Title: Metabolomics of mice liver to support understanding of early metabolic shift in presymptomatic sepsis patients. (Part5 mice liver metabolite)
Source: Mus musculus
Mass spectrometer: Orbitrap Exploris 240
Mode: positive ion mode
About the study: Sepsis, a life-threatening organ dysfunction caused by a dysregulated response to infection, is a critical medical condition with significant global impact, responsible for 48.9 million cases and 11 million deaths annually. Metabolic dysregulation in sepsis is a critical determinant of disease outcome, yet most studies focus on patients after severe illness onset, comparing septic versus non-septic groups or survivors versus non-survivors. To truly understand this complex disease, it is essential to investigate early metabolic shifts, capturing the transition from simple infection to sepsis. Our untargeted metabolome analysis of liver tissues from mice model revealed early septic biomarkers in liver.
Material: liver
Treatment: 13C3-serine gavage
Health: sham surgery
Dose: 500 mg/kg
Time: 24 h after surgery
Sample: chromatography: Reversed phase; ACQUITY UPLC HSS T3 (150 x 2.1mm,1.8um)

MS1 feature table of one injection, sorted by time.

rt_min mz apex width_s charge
8.52 238.144 6.2e5 3 -
8.52 263.222 5.2e5 4 -
8.52 320.243 4.1e5 6 -
8.52 294.206 3.5e5 4 -
8.52 315.135 3.1e5 4 -
8.52 133.086 1.4e5 41 -
8.52 288.922 1.3e5 41 -
8.52 215.164 1.0e5 5 -
8.53 230.211 3.8e5 5 -
8.53 367.246 1.8e5 3 -
8.53 313.237 1.3e5 5 -
8.53 88.112 1.2e5 36 -
8.53 335.219 1.2e5 4 -
8.53 100.112 1.2e5 45 -
8.53 281.173 1.0e5 3 -
8.55 594.396 2.0e5 3 -
8.56 253.215 2.2e5 8 -
8.59 759.573 1.6e5 5 -
8.60 654.259 9.4e4 14 -
8.61 235.169 1.2e6 3 1
8.61 256.300 8.1e5 5 1
8.61 698.264 3.4e5 40 1
8.62 475.449 2.5e5 57 -
8.62 703.508 2.2e5 9 -
8.62 226.141 1.5e5 46 -
8.63 782.570 1.1e5 11 -
8.63 372.892 9.6e4 7 -
8.63 368.425 9.2e4 22 -
8.64 247.167 1.7e5 5 -
8.64 241.216 1.7e5 31 -
8.64 207.174 1.3e5 22 -
8.64 300.202 9.7e4 20 -
8.65 255.123 1.6e5 3 -
8.65 223.117 1.6e5 76 -
8.65 337.246 1.6e5 5 -
8.65 175.090 1.0e5 11 -
8.67 267.157 7.8e5 3 -
8.67 189.112 6.9e5 4 -
8.67 129.055 5.9e5 4 -
8.67 101.060 3.3e5 4 -
8.67 316.321 2.1e5 5 -
8.67 233.190 1.3e5 5 -
8.67 99.044 1.2e5 10 -
8.67 588.370 1.1e5 3 -
8.68 189.978 1.1e5 18 -
8.68 476.307 9.7e4 19 -
8.68 228.232 9.6e4 23 -
8.69 503.822 9.7e5 6 -
8.69 297.242 5.2e5 4 -
8.69 279.232 5.1e5 3 -
8.69 332.280 4.6e5 3 -
8.69 315.253 3.6e5 3 -
8.69 153.091 1.2e5 24 -
8.70 315.264 7.7e5 6 1
8.70 382.296 4.6e5 4 -
8.70 337.235 4.2e5 3 -
8.70 181.159 1.7e5 5 -
8.70 163.148 1.3e5 3 -
8.71 301.141 1.3e5 36 -
8.71 183.078 1.2e5 28 -
8.72 298.877 1.3e5 24 -
8.72 221.190 1.3e5 4 -
8.73 288.253 1.7e5 5 -
8.73 681.996 1.2e5 7 -
8.74 186.185 1.8e5 3 -
8.74 217.068 1.2e5 28 -
8.74 686.439 1.0e5 22 -
8.75 682.290 5.3e5 60 -
8.75 279.204 3.5e5 3 -
8.75 219.174 3.5e5 7 -
8.75 163.075 3.1e5 5 -
8.75 87.077 2.2e5 21 -
8.75 85.065 1.1e5 22 -
8.75 119.086 1.0e5 3 -
8.75 239.200 1.0e5 9 -
8.77 297.204 6.1e5 72 -
8.77 212.201 4.6e5 5 -
8.77 98.984 3.5e5 5 -
8.77 177.127 3.0e5 6 -
8.77 211.109 2.6e5 7 -
8.77 332.292 2.2e5 5 -
8.77 87.084 2.0e5 11 -
8.77 553.408 1.3e5 24 -
8.78 447.346 2.1e5 72 -
8.78 159.117 1.8e5 6 -
8.78 313.274 1.6e5 64 -
8.78 333.300 1.5e5 65 -
8.79 269.211 1.9e5 4 -
8.79 281.247 1.8e5 22 -
8.79 283.175 1.6e5 43 -
8.79 388.254 1.5e5 68 -
8.80 451.276 9.3e5 5 1
8.80 581.232 5.2e5 4 -
8.80 613.169 4.9e5 4 -
8.80 474.354 4.6e5 4 -
8.80 513.244 4.1e5 3 -
8.80 503.289 3.4e5 4 -
8.80 431.319 3.2e5 3 -
8.80 425.363 1.5e5 45 -
8.80 169.122 1.3e5 40 -
8.81 213.149 1.1e6 4 -
8.81 863.587 1.1e6 3 1
8.81 879.550 8.9e5 3 1
8.81 93.628 7.8e5 3 -
8.81 93.853 6.0e5 3 -
8.81 824.625 5.1e5 3 -
8.81 91.849 5.0e5 3 -
8.81 412.335 4.9e5 3 -
8.81 457.357 4.6e5 3 -
8.81 107.588 4.1e5 3 -
8.81 394.303 3.6e5 3 -
8.81 869.661 3.5e5 3 -
8.81 868.656 3.4e5 3 -
8.81 846.609 3.3e5 3 -
8.81 497.272 2.8e5 3 -
8.81 657.928 2.7e5 3 -
8.81 901.532 2.7e5 3 -
8.81 427.327 2.7e5 3 -
8.81 107.085 1.7e5 18 -
8.81 543.341 1.7e5 7 -
8.81 299.258 1.4e5 33 -
8.81 116.071 1.3e5 61 -
8.82 413.320 6.4e5 3 1
8.82 203.086 6.1e5 5 -
8.82 316.321 5.8e5 4 -
8.82 136.022 2.2e5 17 -
8.82 678.338 2.0e5 13 -
8.82 172.153 2.0e5 64 -
8.82 271.238 1.8e5 3 -
8.82 344.228 1.8e5 78 -
8.82 603.213 1.8e5 4 -
8.82 174.128 1.7e5 74 -
8.82 213.185 1.7e5 41 -
8.82 215.093 1.6e5 18 -
8.82 322.952 1.5e5 22 -
8.83 267.172 5.5e5 3 -
8.83 778.597 5.4e5 3 -
8.83 635.151 2.1e5 4 -
8.83 243.195 1.4e5 7 -
8.83 313.957 1.0e5 13 -
8.84 366.285 8.6e5 3 1
8.84 349.259 6.8e5 3 -
8.84 387.214 5.5e5 3 -
8.84 397.236 2.5e5 2 -
8.84 123.092 1.6e5 26 -
8.84 267.195 1.3e5 9 -
8.84 128.071 1.2e5 53 -
8.84 141.091 1.2e5 12 -
8.85 248.258 5.2e5 3 -
8.85 507.793 4.1e5 5 -
8.85 380.301 4.1e5 3 -
8.85 310.201 3.2e5 4 -
8.85 239.070 3.0e5 3 -
8.85 267.925 1.9e5 25 -
8.85 277.237 1.5e5 4 -
8.85 557.348 1.1e5 5 -
8.85 368.425 1.1e5 3 -
8.86 351.099 2.5e5 3 -
8.86 297.242 1.3e5 14 -
8.86 151.112 9.7e4 5 -
8.87 195.102 5.3e5 4 -
8.87 265.216 4.9e5 3 -
8.87 223.096 3.8e5 3 -
8.87 177.091 1.9e5 3 -
8.87 211.169 1.3e5 13 -
8.87 236.072 9.6e4 10 -
8.89 294.920 1.2e6 5 -
8.89 269.248 5.4e5 5 -
8.89 251.000 1.8e5 22 -
8.89 237.185 9.4e4 10 -
8.89 257.247 9.2e4 7 -
8.90 332.293 3.3e5 8 -
8.90 226.141 1.2e5 10 -
8.90 288.922 1.2e5 3 -
8.90 217.068 9.6e4 5 -
8.90 444.807 9.3e4 9 -
8.91 309.119 2.4e5 4 -
8.91 445.276 2.0e5 3 -
8.91 251.128 1.4e5 3 -
8.91 682.489 1.3e5 13 -
8.91 326.146 1.1e5 3 -
8.91 359.243 1.0e5 4 -
8.92 383.204 8.0e5 3 -
8.92 475.449 2.3e5 12 -
8.92 378.249 2.2e5 3 -
8.92 374.327 1.4e5 3 -
8.92 248.901 9.9e4 3 -
8.93 129.055 6.7e5 3 -
8.93 203.128 4.1e5 4 -
8.93 281.173 4.0e5 3 -
8.93 186.120 2.7e5 3 -
8.93 143.070 2.5e5 4 -
8.93 299.079 2.2e5 3 -
8.93 111.044 2.1e5 3 -
8.93 101.060 1.8e5 24 -
8.93 250.178 1.6e5 10 -
8.93 115.075 1.1e5 12 -
8.94 223.064 8.7e5 4 -
8.94 167.055 5.9e5 3 -
8.94 371.101 5.2e5 3 1
